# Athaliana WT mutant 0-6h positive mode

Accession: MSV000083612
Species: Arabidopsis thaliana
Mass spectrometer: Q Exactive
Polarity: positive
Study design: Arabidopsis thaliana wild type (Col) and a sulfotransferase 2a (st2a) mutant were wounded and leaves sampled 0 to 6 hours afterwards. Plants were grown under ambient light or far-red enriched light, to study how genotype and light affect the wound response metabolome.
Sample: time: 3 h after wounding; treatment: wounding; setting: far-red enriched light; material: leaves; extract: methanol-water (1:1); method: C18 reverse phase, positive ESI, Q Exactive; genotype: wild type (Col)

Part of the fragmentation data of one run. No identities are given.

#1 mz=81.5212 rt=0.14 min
Major [above 30% of base peak]: 56.9655
Moderate [10-30%]: 67.5105, 79.0548
Minor [below 10%]: 51.1677, 54.6799, 56.7802, 58.5054, 60.5905, 70.6291, 79.4029

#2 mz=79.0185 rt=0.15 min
Major [above 30% of base peak]: 56.9655
Moderate [10-30%]: 58.5053, 67.5105
Minor [below 10%]: 63.9984, 76.5157, 79.0185, 79.0217

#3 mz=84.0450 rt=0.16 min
Major [above 30% of base peak]: 84.0450
Moderate [10-30%]: 56.0502
Minor [below 10%]: 67.0297

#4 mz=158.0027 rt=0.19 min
Major [above 30% of base peak]: 97.0080, 111.9687, 125.0027
Moderate [10-30%]: 54.9476, 70.9424, 78.9976, 88.9528, 106.9923, 129.9790
Minor [below 10%]: 84.9603

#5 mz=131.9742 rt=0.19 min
Major [above 30% of base peak]: 97.0081, 99.0037, 122.0195
Moderate [10-30%]: 60.9872, 61.0113, 78.9977
Minor [below 10%]: 72.9378, 80.9933, 90.9038, 104.0090

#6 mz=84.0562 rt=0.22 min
Major [above 30% of base peak]: 56.0502, 84.0562
Minor [below 10%]: 67.0297

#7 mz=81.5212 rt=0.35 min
Major [above 30% of base peak]: 56.9655
Moderate [10-30%]: 79.0548
Minor [below 10%]: 53.0393, 57.9945

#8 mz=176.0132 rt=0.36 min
Major [above 30% of base peak]: 78.9976, 97.0080, 106.9923, 125.0027
Moderate [10-30%]: 158.0029, 176.0134
Minor [below 10%]: 60.9871, 81.0011, 96.0813, 130.0170

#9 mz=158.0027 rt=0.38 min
Major [above 30% of base peak]: 78.9976, 97.0081, 111.9687, 125.0028
Moderate [10-30%]: 54.9476, 70.9425, 106.9923, 129.9791
Minor [below 10%]: 70.0657, 88.9529

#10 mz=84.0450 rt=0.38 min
Major [above 30% of base peak]: 84.0450
Moderate [10-30%]: 56.0502

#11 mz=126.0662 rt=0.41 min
Major [above 30% of base peak]: 84.9603
Moderate [10-30%]: 56.9655, 102.9706
Minor [below 10%]: 71.9525, 120.9810

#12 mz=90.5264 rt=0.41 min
Major [above 30% of base peak]: 56.9655
Moderate [10-30%]: 79.0185
Minor [below 10%]: 70.0132

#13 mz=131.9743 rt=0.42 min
Major [above 30% of base peak]: 97.0081, 99.0037, 122.0195
Moderate [10-30%]: 60.9871, 61.0113, 78.9976
Minor [below 10%]: 68.0502, 72.9377, 80.9932, 90.9037

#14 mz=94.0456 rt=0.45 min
Major [above 30% of base peak]: 71.0298
Moderate [10-30%]: 62.0245
Minor [below 10%]: 67.0297, 80.0349

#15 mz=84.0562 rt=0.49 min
Major [above 30% of base peak]: 56.0502, 84.0562
Minor [below 10%]: 53.0029, 67.0298, 67.0549

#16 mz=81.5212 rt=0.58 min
Major [above 30% of base peak]: 56.9655, 67.5106
Moderate [10-30%]: 79.0548
Minor [below 10%]: 55.1394, 56.6055, 64.2051, 64.7492, 70.1408, 72.3147, 76.5158

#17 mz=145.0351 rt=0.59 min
Major [above 30% of base peak]: 97.0081, 122.0195
Moderate [10-30%]: 75.0267, 78.9976, 93.0371, 99.0445
Minor [below 10%]: 60.9871, 62.9297, 84.9602, 121.9664

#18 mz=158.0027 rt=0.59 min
Major [above 30% of base peak]: 78.9976, 97.0081, 106.9923, 111.9687, 125.0027
Moderate [10-30%]: 54.9476, 70.9424, 129.9790
Minor [below 10%]: 60.9871, 88.9528

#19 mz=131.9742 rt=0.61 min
Major [above 30% of base peak]: 97.0081, 99.0037, 122.0195
Moderate [10-30%]: 60.9872, 61.0113, 78.9976
Minor [below 10%]: 68.0501, 72.9377, 80.9932, 90.9037

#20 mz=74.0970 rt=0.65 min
Major [above 30% of base peak]: 56.0502, 74.0971
Moderate [10-30%]: 57.0342
Minor [below 10%]: 57.0706

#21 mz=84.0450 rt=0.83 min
Major [above 30% of base peak]: 84.0450
Moderate [10-30%]: 56.0502
Minor [below 10%]: 67.0297

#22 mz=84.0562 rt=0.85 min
Major [above 30% of base peak]: 56.0502, 84.0562

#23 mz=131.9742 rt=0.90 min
Major [above 30% of base peak]: 97.0080, 99.0037, 122.0195
Moderate [10-30%]: 60.9871, 61.0113, 78.9976
Minor [below 10%]: 68.0501, 72.9378, 80.9932, 90.9037

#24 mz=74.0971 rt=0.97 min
Major [above 30% of base peak]: 56.0502, 74.0971
Moderate [10-30%]: 57.0342
Minor [below 10%]: 57.0705

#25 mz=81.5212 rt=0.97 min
Major [above 30% of base peak]: 56.9655
Moderate [10-30%]: 79.0548
Minor [below 10%]: 53.0393, 56.8997

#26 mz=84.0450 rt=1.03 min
Major [above 30% of base peak]: 84.0450
Moderate [10-30%]: 56.0502

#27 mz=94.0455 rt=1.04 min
Major [above 30% of base peak]: 71.0297
Moderate [10-30%]: 62.0245
Minor [below 10%]: 67.0297, 80.0350

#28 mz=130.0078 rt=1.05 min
Major [above 30% of base peak]: 97.0081
Moderate [10-30%]: 78.9977, 120.0238
Minor [below 10%]: 60.9584, 60.9872, 68.9528, 84.0450, 88.9531, 102.0222, 107.0012

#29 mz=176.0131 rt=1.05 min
Major [above 30% of base peak]: 78.9976, 97.0081, 106.9923, 125.0027
Moderate [10-30%]: 158.0029, 176.0133
Minor [below 10%]: 60.9871, 81.0010, 88.9530, 122.0195

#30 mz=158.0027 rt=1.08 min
Major [above 30% of base peak]: 78.9976, 97.0081, 111.9687, 125.0028
Moderate [10-30%]: 54.9476, 70.9425, 106.9923, 129.9791
Minor [below 10%]: 60.9872, 88.9529

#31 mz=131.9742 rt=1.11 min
Major [above 30% of base peak]: 97.0081, 99.0037, 122.0195
Moderate [10-30%]: 60.9871, 61.0113, 78.9977
Minor [below 10%]: 68.0501, 72.9377, 80.9933, 90.9037

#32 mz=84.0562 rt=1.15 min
Major [above 30% of base peak]: 56.0502, 84.0562
Minor [below 10%]: 67.0297

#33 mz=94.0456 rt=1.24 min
Major [above 30% of base peak]: 71.0298
Moderate [10-30%]: 62.0245
Minor [below 10%]: 67.0298, 80.0350

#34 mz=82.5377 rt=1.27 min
Major [above 30% of base peak]: 71.0297
Moderate [10-30%]: 62.0245
Minor [below 10%]: 55.0549, 56.0502, 80.0350

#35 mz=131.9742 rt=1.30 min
Major [above 30% of base peak]: 97.0080, 99.0037, 122.0195
Moderate [10-30%]: 60.9871, 61.0113, 78.9976
Minor [below 10%]: 68.0501, 72.9377, 80.9932, 90.9037

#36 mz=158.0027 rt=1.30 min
Major [above 30% of base peak]: 78.9976, 97.0080, 111.9686, 125.0027
Moderate [10-30%]: 54.9476, 70.9424, 106.9923, 129.9790
Minor [below 10%]: 60.9871, 88.9529

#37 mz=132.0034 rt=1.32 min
Major [above 30% of base peak]: 97.0080, 99.0037, 122.0195
Moderate [10-30%]: 60.9871, 61.0113, 78.9976
Minor [below 10%]: 68.0501, 72.9377, 80.9932, 90.9036

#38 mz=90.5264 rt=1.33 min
Major [above 30% of base peak]: 56.9655
Moderate [10-30%]: 79.0184
Minor [below 10%]: 70.0132

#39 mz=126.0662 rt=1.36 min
Major [above 30% of base peak]: 84.9603
Moderate [10-30%]: 56.9655, 102.9707
Minor [below 10%]: 71.9525, 120.9810

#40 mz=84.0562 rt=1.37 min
Major [above 30% of base peak]: 56.0502, 84.0562
Minor [below 10%]: 67.0298

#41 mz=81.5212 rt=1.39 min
Major [above 30% of base peak]: 56.9655
Moderate [10-30%]: 79.0548
Minor [below 10%]: 63.0292

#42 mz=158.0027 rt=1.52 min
Major [above 30% of base peak]: 78.9976, 97.0081, 111.9687, 125.0028
Moderate [10-30%]: 54.9476, 70.9425, 106.9923, 129.9791
Minor [below 10%]: 67.0549, 88.9529

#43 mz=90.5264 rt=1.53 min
Major [above 30% of base peak]: 56.9655
Moderate [10-30%]: 79.0184
Minor [below 10%]: 70.0132, 72.9378

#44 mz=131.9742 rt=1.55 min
Major [above 30% of base peak]: 97.0081, 99.0037, 122.0195
Moderate [10-30%]: 60.9871, 61.0113, 78.9976
Minor [below 10%]: 68.0501, 72.9378, 80.9932, 90.9037

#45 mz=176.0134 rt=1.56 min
Major [above 30% of base peak]: 78.9976, 97.0081, 106.9923, 125.0027
Moderate [10-30%]: 81.0011, 158.0029, 176.0135
Minor [below 10%]: 60.9871, 122.0195, 130.0169

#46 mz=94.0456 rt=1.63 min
Major [above 30% of base peak]: 71.0297
Moderate [10-30%]: 62.0245
Minor [below 10%]: 67.0297, 80.0350

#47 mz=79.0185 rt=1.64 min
Major [above 30% of base peak]: 56.9655
Moderate [10-30%]: 58.5053, 67.5105
Minor [below 10%]: 63.9984, 76.5158, 79.0185, 79.0218

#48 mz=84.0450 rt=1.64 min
Major [above 30% of base peak]: 84.0450
Moderate [10-30%]: 56.0502

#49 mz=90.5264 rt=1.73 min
Major [above 30% of base peak]: 56.9655
Moderate [10-30%]: 79.0185
Minor [below 10%]: 70.0132

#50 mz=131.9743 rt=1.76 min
Major [above 30% of base peak]: 97.0081, 99.0037, 122.0195
Moderate [10-30%]: 60.9871, 61.0113, 78.9976
Minor [below 10%]: 72.9377, 80.9933, 90.9038, 104.0090

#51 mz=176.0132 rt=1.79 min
Major [above 30% of base peak]: 78.9977, 97.0081, 106.9923, 125.0028
Moderate [10-30%]: 158.0029, 176.0135
Minor [below 10%]: 60.9872, 81.0011, 122.0196, 130.0169

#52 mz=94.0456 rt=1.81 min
Major [above 30% of base peak]: 71.0298
Moderate [10-30%]: 62.0245
Minor [below 10%]: 67.0297, 80.0350, 82.0144

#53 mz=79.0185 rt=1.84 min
Major [above 30% of base peak]: 56.9655
Moderate [10-30%]: 58.5053, 67.5105
Minor [below 10%]: 63.9984, 76.5157, 79.0185, 79.0218

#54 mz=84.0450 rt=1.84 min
Major [above 30% of base peak]: 84.0450
Moderate [10-30%]: 56.0502
Minor [below 10%]: 67.0297

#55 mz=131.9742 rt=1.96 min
Major [above 30% of base peak]: 97.0081, 99.0038, 122.0195
Moderate [10-30%]: 60.9872, 61.0114, 78.9977
Minor [below 10%]: 68.0502, 72.9378, 80.9934, 90.9037

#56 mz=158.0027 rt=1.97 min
Major [above 30% of base peak]: 97.0081, 111.9687, 125.0028
Moderate [10-30%]: 54.9476, 70.9425, 78.9977, 88.9529, 106.9923, 129.9791
Minor [below 10%]: 139.9634

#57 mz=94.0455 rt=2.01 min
Major [above 30% of base peak]: 71.0298
Moderate [10-30%]: 62.0245
Minor [below 10%]: 67.0297, 80.0350

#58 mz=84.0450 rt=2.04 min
Major [above 30% of base peak]: 84.0450
Moderate [10-30%]: 56.0502
Minor [below 10%]: 53.0028, 67.0550

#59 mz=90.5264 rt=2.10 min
Major [above 30% of base peak]: 56.9655
Moderate [10-30%]: 79.0185
Minor [below 10%]: 70.0132, 72.9377

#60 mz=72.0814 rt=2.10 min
Major [above 30% of base peak]: 55.0549, 72.0814
Moderate [10-30%]: 57.0580
Minor [below 10%]: 53.0393, 55.0185

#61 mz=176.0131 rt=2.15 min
Major [above 30% of base peak]: 78.9976, 97.0081, 106.9923, 125.0027
Moderate [10-30%]: 158.0028, 176.0134
Minor [below 10%]: 60.9871, 81.0011, 88.9531, 122.0196

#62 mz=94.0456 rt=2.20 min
Major [above 30% of base peak]: 71.0298
Moderate [10-30%]: 62.0245
Minor [below 10%]: 67.0298, 80.0350

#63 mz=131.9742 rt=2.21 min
Major [above 30% of base peak]: 97.0081, 99.0037, 122.0195
Moderate [10-30%]: 60.9872, 61.0113, 78.9976
Minor [below 10%]: 68.0501, 72.9378, 80.9933, 90.9037

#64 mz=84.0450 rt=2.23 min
Major [above 30% of base peak]: 84.0450
Moderate [10-30%]: 56.0502
Minor [below 10%]: 53.0030

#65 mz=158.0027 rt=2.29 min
Major [above 30% of base peak]: 97.0080, 111.9686, 125.0027
Moderate [10-30%]: 54.9476, 70.9424, 78.9976, 88.9529, 106.9923, 129.9790
Minor [below 10%]: 60.9871

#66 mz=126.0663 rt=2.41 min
Major [above 30% of base peak]: 84.9603
Moderate [10-30%]: 56.9655, 102.9706
Minor [below 10%]: 71.9525, 84.0561, 120.9811

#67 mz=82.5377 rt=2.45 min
Major [above 30% of base peak]: 71.0298
Moderate [10-30%]: 62.0245
Minor [below 10%]: 55.0549, 56.0502, 80.0350

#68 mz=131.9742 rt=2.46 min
Major [above 30% of base peak]: 97.0081, 99.0037, 122.0195
Moderate [10-30%]: 60.9872, 61.0113, 78.9976
Minor [below 10%]: 68.0501, 72.9378, 80.9932, 90.9037

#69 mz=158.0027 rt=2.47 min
Major [above 30% of base peak]: 78.9976, 97.0081, 111.9687, 125.0027
Moderate [10-30%]: 54.9476, 70.9424, 88.9528, 106.9923, 129.9790
Minor [below 10%]: 67.0549

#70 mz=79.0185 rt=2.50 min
Major [above 30% of base peak]: 56.9655
Moderate [10-30%]: 58.5053, 67.5105
Minor [below 10%]: 63.9984, 76.5159, 79.0184, 79.0218

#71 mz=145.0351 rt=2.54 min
Major [above 30% of base peak]: 97.0081, 122.0195
Moderate [10-30%]: 75.0267, 78.9976, 93.0371, 99.0445
Minor [below 10%]: 60.9871, 62.9297, 84.9602, 121.9663

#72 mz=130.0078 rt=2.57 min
Major [above 30% of base peak]: 97.0081
Moderate [10-30%]: 78.9976, 88.9531, 120.0238
Minor [below 10%]: 60.9871, 68.9528, 84.0449, 88.9907, 102.0223, 107.0012

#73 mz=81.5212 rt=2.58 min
Major [above 30% of base peak]: 56.9655
Moderate [10-30%]: 79.0549
Minor [below 10%]: 53.0393, 63.9846, 79.0658

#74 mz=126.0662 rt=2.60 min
Major [above 30% of base peak]: 84.9602
Moderate [10-30%]: 56.9655, 102.9706
Minor [below 10%]: 71.9525, 84.0561, 120.9810

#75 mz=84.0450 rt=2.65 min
Major [above 30% of base peak]: 84.0450
Moderate [10-30%]: 56.0502
Minor [below 10%]: 55.0550, 67.0549

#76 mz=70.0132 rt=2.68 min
Major [above 30% of base peak]: 56.9655, 67.5106
Moderate [10-30%]: 52.4382, 55.1789, 58.5052, 62.4704, 62.6282, 66.0770, 67.7846, 68.0500

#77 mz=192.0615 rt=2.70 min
Major [above 30% of base peak]: 100.0248, 105.0036, 128.0195
Moderate [10-30%]: 68.9828, 82.0144, 86.9933, 118.0352, 146.0298
Minor [below 10%]: 110.0090, 132.9029

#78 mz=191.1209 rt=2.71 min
Major [above 30% of base peak]: 56.9655, 84.9603, 162.9938
Moderate [10-30%]: 85.9636, 102.9707, 105.9633, 134.9990, 172.9785
Minor [below 10%]: 105.0036, 144.9832

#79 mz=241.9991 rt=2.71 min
Major [above 30% of base peak]: 134.9989, 162.9938, 190.9887, 218.9836
Moderate [10-30%]: 116.9886, 144.9832, 200.9730
Minor [below 10%]: 98.9782, 153.0095, 172.9782

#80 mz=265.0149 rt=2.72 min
Major [above 30% of base peak]: 134.9990, 162.9938, 190.9888, 218.9837
Moderate [10-30%]: 116.9886, 144.9833, 200.9731
Minor [below 10%]: 98.9782, 153.0096, 172.9782

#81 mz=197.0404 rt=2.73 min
Major [above 30% of base peak]: 100.0248, 128.0194
Moderate [10-30%]: 68.9828, 82.0144, 86.9932, 105.0036, 110.0090, 146.0298
Minor [below 10%]: 118.0352, 179.1067

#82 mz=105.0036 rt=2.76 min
Major [above 30% of base peak]: 68.9828, 86.9933, 105.0036

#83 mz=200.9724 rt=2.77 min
Major [above 30% of base peak]: 84.9603, 134.9990, 162.9938
Moderate [10-30%]: 56.9655, 102.9707, 116.9886, 144.9832, 153.0095, 190.9888, 200.9730

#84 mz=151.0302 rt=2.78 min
Major [above 30% of base peak]: 68.9828, 69.9836, 83.0152, 87.9941, 101.0256, 111.0098, 129.0200
Moderate [10-30%]: 86.9933, 106.0045, 128.0194

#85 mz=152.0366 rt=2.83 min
Major [above 30% of base peak]: 70.9804, 84.0119, 88.9908, 102.0223, 112.0066, 130.0170
Moderate [10-30%]: 107.0012
Minor [below 10%]: 69.9836, 120.0328, 148.0274

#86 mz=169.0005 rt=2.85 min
Major [above 30% of base peak]: 70.9803, 88.9531, 88.9908, 102.0223, 130.0169
Moderate [10-30%]: 60.9583, 84.0119, 107.0012, 112.0065, 148.0274

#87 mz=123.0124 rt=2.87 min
Major [above 30% of base peak]: 101.0256
Moderate [10-30%]: 56.9655, 83.0152, 87.9564, 87.9940, 100.0248, 106.0044, 119.0359
Minor [below 10%]: 60.9583, 81.0148

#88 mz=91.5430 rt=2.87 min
Major [above 30% of base peak]: 56.9655, 58.9615, 71.0298
Moderate [10-30%]: 62.0245, 82.0144
Minor [below 10%]: 59.9617, 68.0122, 79.0185, 80.0165, 80.0350

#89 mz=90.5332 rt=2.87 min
Major [above 30% of base peak]: 56.9655
Moderate [10-30%]: 58.5053, 67.5105
Minor [below 10%]: 70.0133, 79.0185

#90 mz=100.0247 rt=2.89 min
Major [above 30% of base peak]: 56.9655, 82.0143, 100.0248
Moderate [10-30%]: 58.9985
Minor [below 10%]: 60.0858, 68.0081

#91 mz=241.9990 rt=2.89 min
Major [above 30% of base peak]: 116.9886, 134.9990, 162.9938, 190.9888, 218.9836
Moderate [10-30%]: 98.9782, 144.9833, 172.9782, 200.9731
Minor [below 10%]: 126.9728

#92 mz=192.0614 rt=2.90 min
Major [above 30% of base peak]: 68.9828, 82.0144, 86.9933, 100.0248, 128.0194
Moderate [10-30%]: 105.0036, 110.0090
Minor [below 10%]: 118.0351, 132.9028, 146.0298

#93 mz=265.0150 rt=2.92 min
Major [above 30% of base peak]: 190.9888, 218.9836
Moderate [10-30%]: 98.9782, 116.9886, 134.9990, 144.9832, 162.9938, 172.9782, 200.9730
Minor [below 10%]: 126.9728

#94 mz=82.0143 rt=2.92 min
Major [above 30% of base peak]: 62.0245, 71.0298
Moderate [10-30%]: 56.9655
Minor [below 10%]: 80.0349, 82.0144

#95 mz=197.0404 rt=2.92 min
Major [above 30% of base peak]: 68.9828, 82.0144, 86.9932, 100.0248, 128.0194
Moderate [10-30%]: 105.0036, 110.0090
Minor [below 10%]: 118.0352, 146.0298, 151.0353

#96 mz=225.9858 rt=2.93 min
Major [above 30% of base peak]: 84.9603, 136.9965, 164.9913, 192.9861, 220.9810
Moderate [10-30%]: 56.9655, 118.9860, 155.0070, 162.0073, 202.9704

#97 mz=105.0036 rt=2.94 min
Major [above 30% of base peak]: 68.9828, 86.9933
Moderate [10-30%]: 105.0036

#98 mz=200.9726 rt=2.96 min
Major [above 30% of base peak]: 84.9603, 134.9990, 162.9938
Moderate [10-30%]: 56.9655, 116.9886, 153.0094, 190.9887, 200.9729
Minor [below 10%]: 102.9706, 183.0078

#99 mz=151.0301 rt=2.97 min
Major [above 30% of base peak]: 68.9828, 69.9836, 83.0151, 87.9940, 101.0256, 111.0096, 129.0200
Moderate [10-30%]: 86.9932, 106.0044, 128.0194

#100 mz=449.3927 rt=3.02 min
Major [above 30% of base peak]: 84.9603, 158.9278, 176.9382, 232.9281
Moderate [10-30%]: 204.9332, 216.9508, 234.9614, 246.9461, 250.9386, 274.9411
